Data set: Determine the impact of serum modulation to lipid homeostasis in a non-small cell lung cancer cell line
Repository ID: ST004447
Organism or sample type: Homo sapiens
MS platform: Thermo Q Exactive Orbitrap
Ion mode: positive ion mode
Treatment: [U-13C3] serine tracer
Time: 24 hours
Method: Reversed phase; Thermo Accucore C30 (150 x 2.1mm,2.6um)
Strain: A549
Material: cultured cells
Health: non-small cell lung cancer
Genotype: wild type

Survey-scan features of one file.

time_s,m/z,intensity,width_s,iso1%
966,888.574,2.0e5,7,53
966,554.551,1.1e5,7,41
967,817.498,8.5e4,8,52
967,781.542,2.4e5,12,26
968,854.569,3.2e5,10,50
970,712.527,4.5e5,12,45
970,702.505,7.3e5,24,40
971,492.440,2.5e5,7,36
971,485.339,1.1e5,6,-
971,596.560,1.1e5,11,39
971,668.465,1.9e5,6,40
971,736.489,1.4e5,7,54
973,340.357,3.3e5,8,23
973,800.519,1.5e5,13,-
973,512.466,1.1e5,10,-
974,878.568,3.0e5,8,57
974,776.579,3.0e5,8,-
974,339.289,2.0e5,10,26
975,796.261,3.2e5,6,34
975,865.495,2.0e5,9,46
975,385.273,1.9e5,8,27
975,756.553,1.4e5,9,46
975,822.536,9.1e4,8,-
975,774.280,7.4e5,6,29
975,843.513,4.5e5,9,56
975,819.338,2.5e5,6,32
976,798.278,2.3e5,6,34
976,812.236,8.7e4,5,-
977,776.296,4.6e5,6,28
977,758.285,2.5e5,6,-
977,777.582,1.4e5,10,-
977,821.532,1.4e5,8,-
977,821.353,1.1e5,5,-
977,755.483,1.0e5,8,-
977,730.527,2.2e5,27,31
977,804.609,1.4e5,8,-
977,420.222,9.6e4,209,-
977,830.552,8.9e4,9,-
980,750.563,4.1e5,10,45
980,711.875,1.4e5,6,85
980,716.461,1.1e5,12,-
980,758.447,9.8e4,9,-
981,1378.779,3.0e5,6,81
981,1356.796,1.6e5,6,83
981,688.527,1.4e5,14,46
982,738.484,1.1e5,8,46
985,744.259,4.3e5,16,63
985,827.538,1.6e5,13,-
985,864.573,1.4e5,10,68
986,1170.745,1.1e5,6,85
986,540.534,9.2e4,9,-
986,1175.700,8.9e4,6,66
986,806.558,7.3e5,15,26
986,856.574,3.4e5,8,-
986,516.425,2.8e5,23,-
986,1153.717,1.9e5,6,80
986,795.549,9.8e4,11,71
987,766.537,4.3e5,9,50
987,826.534,2.9e5,13,-
987,717.524,1.8e5,19,-
987,739.513,1.3e5,8,61
987,782.501,9.7e4,7,-
988,709.607,1.7e5,6,-
988,952.299,1.3e5,7,89
988,814.558,9.3e4,8,-
988,429.088,1.6e5,129,30
988,876.550,1.4e5,8,67
988,791.527,1.2e5,8,48
988,857.575,1.0e5,9,-
989,521.381,1.2e5,23,-
989,954.299,9.0e4,8,-
990,742.477,1.8e5,20,45
990,781.498,1.7e5,10,-
990,630.330,9.0e4,52,63
990,794.491,1.1e5,20,-
991,891.300,1.3e5,7,-
991,841.577,8.8e4,6,-
992,388.354,1.1e5,29,-
992,764.196,9.5e4,16,-
993,761.200,6.4e5,16,71
993,784.461,1.6e5,18,-
993,553.389,6.0e5,15,31
993,576.464,1.5e5,14,-
994,650.511,5.0e5,10,-
994,634.479,4.5e5,12,37
994,734.497,1.7e5,6,52
994,642.627,1.2e5,12,47
995,880.584,6.8e5,9,51
995,729.543,5.9e5,6,-
995,540.503,3.5e5,6,37
995,451.450,9.0e4,8,-
995,624.591,1.5e5,21,39
995,756.479,8.5e4,6,-
996,651.514,2.0e5,10,-
996,776.518,3.6e5,10,48
996,744.561,8.7e4,21,-
997,694.479,9.1e4,7,-
997,794.554,1.5e5,19,-
997,680.523,1.0e5,9,-
997,768.231,9.4e4,5,-
998,340.356,7.3e5,15,22
998,762.505,2.5e5,10,55
998,763.274,1.1e5,5,-
999,708.552,2.7e5,24,-
1000,707.529,5.3e5,19,-
1000,811.481,1.3e5,23,-
1000,720.553,4.9e5,10,43
1000,676.527,3.2e5,12,42
1000,564.429,1.9e5,14,32
1000,662.475,1.3e5,6,34
1000,569.382,1.1e5,17,-
1001,700.233,2.7e5,11,63
1001,341.099,1.7e5,162,-
1001,709.556,1.4e5,23,-
1001,714.541,1.1e5,12,49
1001,820.505,9.3e4,23,-
1003,1375.840,1.5e5,6,105
1003,608.464,4.7e5,8,33
1004,776.296,5.3e5,5,34
1004,793.322,2.1e5,5,27
1004,758.284,1.8e5,5,29
1004,714.504,8.9e4,7,-
1004,877.634,7.1e5,6,47
1004,729.525,5.1e5,17,-
1004,798.277,3.6e5,6,31
1004,699.540,1.6e5,8,-
1004,923.289,1.4e5,21,-
1004,750.504,1.2e5,10,53
1004,821.353,1.1e5,6,-
1005,774.280,6.0e5,5,33
1005,742.536,4.2e5,23,49
1005,716.521,4.0e5,34,-
1005,796.261,3.5e5,5,30
1005,837.640,1.6e5,6,44
1005,852.551,1.3e5,16,-
1005,513.536,1.2e5,6,-
1006,791.306,4.8e5,5,36
1006,712.490,2.4e5,6,41
1006,891.299,1.6e5,6,-
1006,854.645,1.3e5,6,-
1006,819.337,1.1e5,6,-
1007,688.490,4.3e5,10,-
1007,810.477,1.4e5,21,-
1008,690.497,1.4e5,8,-
1008,241.101,8.9e4,68,-
1009,689.495,1.7e5,15,-
1010,721.584,1.1e5,6,-
1010,837.497,8.8e4,32,-
1010,734.549,1.0e5,34,-
1011,663.417,3.9e5,6,43
1011,769.497,1.4e5,10,-
1011,876.558,3.0e5,6,51
1011,762.542,1.4e5,10,56
1011,413.120,9.8e4,143,-
1012,840.573,1.5e5,8,43
1012,859.592,8.6e4,14,-
1012,599.503,1.1e5,6,-
1013,792.553,7.4e5,13,51
1013,760.487,2.2e5,6,48
1013,597.486,1.0e5,6,-
1013,782.470,9.0e4,5,-
1014,223.096,9.6e4,158,-
1014,788.521,9.5e4,18,-
1014,906.599,1.7e5,9,55
1014,271.115,1.2e5,190,-
1015,885.547,9.6e4,7,-
1015,714.504,5.5e5,15,-
1015,341.108,5.5e5,207,-
1015,625.518,2.1e5,8,45
1016,902.574,7.2e5,8,49
1016,519.138,3.1e5,18,-
1016,907.529,2.2e5,6,52
1016,540.158,1.2e5,13,-
1017,503.107,3.6e5,20,39
1017,632.276,1.6e5,5,-
1017,415.036,1.2e5,17,-
1017,654.258,8.7e4,3,-
1017,417.227,3.7e5,422,-
1017,649.303,1.3e5,5,-
1018,662.511,2.4e5,12,42
1018,520.138,1.1e5,14,-
1018,645.272,9.7e4,121,-
1018,586.437,6.4e5,6,36
1018,807.301,9.4e4,5,-
1019,819.571,5.3e5,11,-
1019,891.300,2.5e5,6,43
1019,250.086,1.6e5,167,-
1019,342.107,1.1e5,63,-
1020,719.568,2.6e5,6,44
1020,874.272,1.1e5,5,-
1020,505.103,1.1e5,18,-
1020,814.536,9.2e4,13,-
1021,715.574,1.6e5,2,-
1021,860.493,1.5e5,10,49
1021,575.501,1.0e5,15,-
1021,876.289,8.5e4,4,-
1021,818.507,2.2e5,9,46
1021,870.521,9.9e4,11,-
1021,784.564,8.8e4,5,-
1022,640.586,3.7e5,9,42
1022,261.087,3.1e5,176,-
1022,249.133,1.1e5,245,-
1022,610.576,1.1e5,13,-
1022,594.160,1.1e5,129,-
1022,887.511,1.2e5,12,-
1023,715.508,2.2e5,15,-
1023,720.496,1.9e5,6,-
1023,322.077,1.8e5,361,-
1023,675.588,4.3e5,6,41
1023,541.290,8.7e4,66,-
1025,513.536,1.9e5,6,33
1025,350.326,1.0e5,891,-
1025,736.584,9.7e4,8,71
1025,886.508,9.7e4,7,-
1025,692.593,1.7e5,5,-
1025,1026.319,1.1e5,6,-
1025,810.600,1.1e5,7,59
1026,1027.320,1.2e5,7,98
1026,714.574,1.2e5,3,-
1026,798.277,2.4e5,6,33
1026,776.297,2.2e5,6,34
1026,519.513,1.3e5,8,-
1026,763.522,9.7e4,20,-
1026,790.571,8.5e4,6,-
1027,738.541,3.5e5,10,50
1027,285.184,1.2e5,166,-
1027,552.273,1.1e5,72,-
1027,269.153,9.1e4,46,-
1028,819.278,2.9e5,9,68
1028,748.584,1.1e5,24,-
1028,840.573,2.1e5,7,49
1029,255.100,2.4e5,111,-
1029,686.509,1.8e5,11,50
1029,776.521,1.2e5,9,55
1029,722.567,4.2e5,27,-
1030,810.575,4.7e5,10,-
1030,538.555,4.7e5,7,33
1030,818.278,3.8e5,10,-
1030,708.496,1.8e5,6,39
1030,254.160,1.2e5,43,-
1030,766.560,1.1e5,10,-
1030,250.038,9.4e4,333,-
1030,299.200,8.8e4,82,-
1030,521.528,3.4e5,7,36
1030,624.417,3.2e5,6,39
1030,652.447,1.2e5,7,-
1031,760.487,4.0e5,6,41
1031,782.470,1.7e5,7,-
1032,607.390,4.2e5,7,43
1032,742.521,1.2e5,9,-
1032,598.490,1.1e5,8,-
1032,591.571,1.0e5,10,-
1032,811.578,8.8e4,23,-
1032,608.597,2.6e5,8,-
1032,597.486,1.7e5,7,-
1033,630.330,1.2e5,40,-
1033,235.119,8.9e4,176,-
1034,568.565,3.0e5,8,-
1034,573.521,1.6e5,7,-
1034,817.554,1.2e5,15,-
1034,708.510,1.1e5,23,-
1034,688.527,3.7e5,24,46
1034,236.112,3.5e5,286,-
1034,808.485,2.1e5,7,61
1034,463.130,1.8e5,252,-
1034,399.250,1.2e5,57,-
1034,778.572,1.0e5,10,-
1034,596.598,8.9e4,5,-
1035,466.534,5.8e5,6,33
1035,735.572,4.3e5,13,23
1035,908.615,1.8e5,20,-
1035,638.607,1.2e5,9,-
1035,551.539,1.1e5,9,-
1036,816.550,2.3e5,13,-
1036,569.569,1.3e5,7,-
1036,639.610,8.7e4,6,-
1036,786.503,6.0e5,7,53
1036,623.502,2.8e5,7,46
1037,223.063,4.4e5,332,-
1037,692.577,2.1e5,7,-
1037,845.588,1.1e5,9,-
1037,768.535,1.0e5,8,-
1037,903.578,9.0e4,4,-
1037,750.562,2.6e5,9,57
1037,792.573,2.5e5,11,50
1037,702.506,2.4e5,6,-
1037,746.510,1.1e5,13,-
1038,696.495,7.4e5,7,42
1038,271.169,2.0e5,201,-
1038,904.586,1.3e5,6,-
1038,339.288,1.1e5,10,-
1038,842.560,1.2e5,6,-
1038,285.100,8.6e4,95,-
1039,768.493,1.8e5,7,-
1039,693.580,1.7e5,9,-
1039,886.507,1.3e5,5,-
1039,840.552,1.1e5,6,-
1040,691.573,3.7e5,9,-
1040,406.138,1.0e5,166,-
1040,736.584,1.8e5,9,-
1040,712.525,1.6e5,14,-
1040,862.623,1.2e5,4,-
1040,556.441,1.2e5,83,-
1040,896.536,1.1e5,10,-
1040,371.326,9.6e4,76,-
1040,470.259,9.5e4,88,-
1040,287.200,9.1e4,61,-
1041,794.508,1.9e5,7,-
1041,540.503,1.7e5,5,-
1041,804.488,1.1e5,7,-
1041,797.577,1.0e5,10,-
1041,481.156,8.6e4,51,-
1041,740.556,7.5e5,10,55
1041,726.054,5.4e5,5,-
1041,783.512,4.3e5,7,35
1041,776.557,2.6e5,6,83
1041,1009.826,1.9e5,7,61
1041,716.512,1.4e5,11,-
1041,981.793,1.3e5,3,-
1041,338.217,1.3e5,160,-
1041,761.585,1.2e5,7,-
1041,333.299,1.0e5,330,-
1042,714.541,5.3e5,20,-
1042,493.471,4.4e5,29,36
1042,683.527,1.6e5,6,-
1042,521.503,1.4e5,42,-
1042,600.467,1.4e5,18,-
1042,695.628,1.1e5,3,-
1042,512.378,1.1e5,45,-
1042,357.066,1.0e5,14,-
1042,715.565,5.3e5,6,-
1042,727.057,4.8e5,4,-
1042,747.561,3.5e5,17,-
1042,1065.848,3.2e5,7,125
1042,818.425,2.6e5,6,-
1042,672.487,2.2e5,17,-
1042,1129.337,2.1e5,6,53
1042,1107.820,2.1e5,4,-
1042,687.200,2.0e5,10,-
1042,276.949,1.8e5,7,-
1042,541.290,1.7e5,8,-
1042,356.068,1.6e5,36,-
1042,698.358,1.1e5,15,-
1042,645.269,1.1e5,2,-
1042,760.563,1.1e5,6,-
1042,644.493,1.0e5,17,-
1043,793.540,5.5e5,8,42
1043,844.522,4.8e5,9,47
1043,1076.837,3.5e5,5,143
1043,685.564,2.9e5,8,49
1043,766.059,2.8e5,5,71
1043,666.482,2.4e5,7,-
1043,343.295,1.8e5,17,-
1043,1118.346,1.6e5,6,122
1043,785.511,1.6e5,3,-
1043,871.542,1.4e5,10,-
1043,832.239,1.4e5,22,-
1043,512.415,1.2e5,54,-
1043,530.310,8.6e4,8,-
1044,714.561,5.4e5,5,84
1044,1078.317,3.3e5,6,99
1044,762.410,3.0e5,15,-
1044,777.556,2.5e5,9,-
1044,623.309,2.1e5,37,-
1044,417.729,1.9e5,79,-
1044,556.172,1.4e5,196,-
1044,425.310,1.3e5,12,-
1044,1068.329,3.4e5,6,38
1044,790.588,2.7e5,11,54
1044,716.066,2.2e5,8,-
1044,787.523,1.8e5,7,-
1044,1107.322,1.7e5,11,-
1044,788.528,1.7e5,5,-
1044,510.487,1.6e5,3,-
1044,388.393,1.4e5,27,-
1044,1128.334,1.3e5,5,145
1044,722.543,1.1e5,3,134
1044,622.480,9.6e4,6,-
1045,1067.325,2.5e5,3,107
1045,941.672,1.9e5,9,-
1045,1117.845,1.6e5,5,-
1045,590.227,1.4e5,14,-
1045,775.250,2.7e5,6,68
1045,1068.835,2.0e5,6,-
1045,1080.327,1.9e5,4,-
1045,779.574,1.7e5,10,-
1045,709.587,9.7e4,6,-
1046,716.045,7.0e5,6,77
1046,944.633,3.1e5,5,-
1046,1079.799,3.0e5,4,97
1046,303.143,2.5e5,226,-
1046,1119.827,2.4e5,5,74
1046,1069.812,1.8e5,4,-
1046,724.027,1.7e5,4,-
1046,1130.821,1.5e5,5,-
1046,788.570,1.4e5,5,-
1046,753.542,1.3e5,7,-
1046,787.478,1.2e5,6,-
1046,676.525,4.3e5,11,-
1046,774.250,3.3e5,7,-
